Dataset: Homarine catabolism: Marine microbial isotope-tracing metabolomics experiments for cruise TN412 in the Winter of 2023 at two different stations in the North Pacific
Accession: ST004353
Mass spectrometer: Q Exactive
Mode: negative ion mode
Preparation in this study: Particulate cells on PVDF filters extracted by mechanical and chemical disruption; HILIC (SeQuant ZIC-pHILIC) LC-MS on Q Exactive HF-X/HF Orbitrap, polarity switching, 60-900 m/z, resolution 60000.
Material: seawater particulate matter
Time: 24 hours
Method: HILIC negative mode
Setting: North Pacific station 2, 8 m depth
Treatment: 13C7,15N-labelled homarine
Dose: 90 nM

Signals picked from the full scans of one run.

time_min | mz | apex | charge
5.94 | 154.087 | 7.8e4 | -
5.94 | 96.019 | 5.6e4 | -
5.94 | 126.066 | 4.7e4 | -
5.94 | 257.116 | 4.6e4 | -
5.95 | 149.071 | 5.2e4 | -
5.98 | 215.094 | 5.1e4 | -
6.00 | 211.074 | 9.0e4 | -
6.00 | 187.098 | 5.8e4 | -
6.00 | 115.014 | 5.8e4 | -
6.00 | 179.093 | 5.6e4 | -
6.00 | 177.041 | 5.0e4 | -
6.02 | 68.024 | 6.6e4 | -
6.02 | 154.061 | 6.0e4 | -
6.02 | 255.100 | 5.8e4 | -
6.02 | 64.018 | 5.7e4 | -
6.02 | 158.055 | 4.8e4 | -
6.03 | 61.017 | 3.3e5 | -
6.03 | 235.121 | 8.6e4 | -
6.05 | 82.048 | 5.4e4 | -
6.06 | 473.283 | 4.9e4 | -
6.08 | 66.017 | 6.8e4 | -
6.08 | 135.038 | 5.8e4 | -
6.08 | 101.035 | 5.4e4 | -
6.08 | 135.019 | 5.4e4 | -
6.09 | 251.105 | 4.8e4 | -
6.11 | 164.065 | 5.1e4 | -
6.11 | 107.060 | 4.9e4 | -
6.12 | 61.017 | 4.8e5 | -
6.12 | 61.027 | 7.3e4 | -
6.14 | 117.091 | 6.2e4 | -
6.14 | 108.032 | 5.6e4 | -
6.14 | 85.003 | 4.9e4 | -
6.15 | 149.035 | 4.6e4 | -
6.17 | 61.017 | 3.6e5 | -
6.17 | 121.029 | 8.0e4 | -
6.18 | 71.013 | 4.9e5 | -
6.18 | 220.084 | 4.6e4 | -
6.21 | 123.030 | 6.0e4 | -
6.24 | 91.039 | 9.9e4 | -
6.24 | 239.140 | 5.0e4 | -
6.26 | 100.003 | 5.4e4 | -
6.29 | 99.067 | 6.7e4 | -
6.32 | 111.055 | 5.4e5 | 1
6.32 | 119.060 | 2.5e5 | -
6.32 | 158.072 | 1.3e5 | -
6.32 | 117.045 | 1.1e5 | -
6.32 | 193.073 | 9.7e4 | -
6.32 | 132.039 | 7.3e4 | -
6.32 | 110.071 | 6.6e4 | -
6.32 | 115.039 | 5.9e4 | -
6.32 | 158.055 | 5.6e4 | -
6.32 | 116.034 | 5.5e4 | -
6.32 | 103.029 | 5.1e4 | -
6.32 | 185.046 | 4.8e4 | -
6.32 | 214.110 | 4.6e4 | -
6.33 | 144.060 | 2.4e5 | -
6.33 | 136.039 | 1.2e5 | -
6.33 | 290.018 | 1.1e5 | -
6.33 | 137.046 | 8.7e4 | -
6.33 | 180.077 | 5.8e4 | -
6.33 | 216.025 | 5.6e4 | -
6.33 | 129.045 | 5.5e4 | -
6.33 | 92.013 | 4.8e4 | -
6.35 | 143.057 | 1.1e5 | -
6.36 | 330.011 | 8.4e4 | -
6.36 | 395.982 | 7.3e4 | -
6.36 | 435.975 | 4.8e4 | -
6.38 | 224.046 | 1.1e5 | -
6.40 | 501.947 | 4.9e4 | -
6.44 | 214.081 | 1.1e5 | -
6.44 | 119.043 | 6.5e4 | -
6.44 | 139.062 | 5.6e4 | -
6.46 | 201.089 | 1.2e5 | -
6.46 | 114.935 | 7.2e4 | -
6.46 | 214.110 | 6.6e4 | -
6.46 | 179.093 | 6.6e4 | -
6.46 | 103.029 | 6.1e4 | -
6.46 | 160.070 | 6.1e4 | -
6.46 | 211.912 | 5.3e4 | -
6.46 | 266.116 | 5.1e4 | -
6.46 | 170.072 | 5.0e4 | -
6.46 | 66.017 | 4.8e4 | -
6.46 | 128.034 | 4.8e4 | -
6.46 | 145.059 | 4.8e4 | -
6.46 | 182.047 | 4.7e4 | -
6.46 | 141.066 | 4.7e4 | -
6.46 | 175.098 | 4.7e4 | -
6.47 | 61.017 | 2.7e5 | -
6.47 | 135.970 | 6.3e4 | -
6.49 | 215.010 | 6.3e4 | -
6.49 | 61.004 | 5.9e4 | -
6.49 | 61.005 | 5.3e4 | -
6.49 | 135.019 | 4.6e4 | -
6.54 | 148.070 | 4.8e4 | -
6.57 | 61.001 | 3.5e5 | -
6.57 | 164.071 | 1.2e5 | -
6.61 | 824.726 | 6.1e4 | -
6.61 | 64.005 | 5.4e4 | -
6.61 | 238.128 | 4.9e4 | -
6.67 | 207.066 | 4.7e4 | -
